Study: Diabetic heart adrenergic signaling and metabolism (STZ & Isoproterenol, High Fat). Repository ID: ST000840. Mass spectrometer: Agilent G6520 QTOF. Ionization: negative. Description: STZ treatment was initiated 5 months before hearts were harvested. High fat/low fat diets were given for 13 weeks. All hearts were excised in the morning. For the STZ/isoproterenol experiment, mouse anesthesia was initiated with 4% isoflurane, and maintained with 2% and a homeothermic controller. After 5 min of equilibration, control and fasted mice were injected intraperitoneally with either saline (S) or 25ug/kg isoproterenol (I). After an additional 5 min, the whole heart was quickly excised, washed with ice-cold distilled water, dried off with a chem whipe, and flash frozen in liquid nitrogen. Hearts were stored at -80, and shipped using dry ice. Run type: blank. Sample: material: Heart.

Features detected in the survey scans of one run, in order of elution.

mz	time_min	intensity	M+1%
358.881	30.38	6.0e2	-
440.871	30.40	6.4e2	-
330.972	30.40	6.4e2	-
171.136	30.40	6.1e2	-
157.121	30.40	5.5e2	-
325.030	30.40	5.2e2	-
285.100	30.42	1.1e3	-
120.038	30.42	9.4e2	-
702.516	30.42	7.6e2	-
313.907	30.42	5.6e2	-
260.920	30.43	8.9e2	-
599.234	30.45	7.3e2	-
197.957	30.45	6.5e2	-
396.859	30.45	5.4e2	-
465.127	30.46	1.3e3	-
329.287	30.50	6.1e2	-
332.914	30.50	5.4e2	-
227.201	30.51	8.5e2	-
314.904	30.51	7.2e2	-
430.978	30.53	8.7e2	-
233.925	30.53	8.0e2	-
247.047	30.55	9.1e2	-
380.904	30.55	6.7e2	-
230.917	30.56	5.3e2	-
233.000	30.58	1.0e3	-
188.940	30.58	5.6e2	-
329.292	30.58	5.3e2	-
257.923	30.60	1.3e3	-
396.865	30.60	5.9e2	-
302.927	30.61	9.1e2	-
442.138	30.61	5.9e2	-
285.097	30.63	9.3e2	-
157.121	30.63	6.1e2	-
256.237	30.65	9.0e2	-
293.179	30.65	7.0e2	-
242.966	30.65	5.3e2	-
380.973	30.66	6.6e2	-
984.996	30.66	5.1e2	-
230.915	30.68	7.0e2	-
230.984	30.68	6.7e2	-
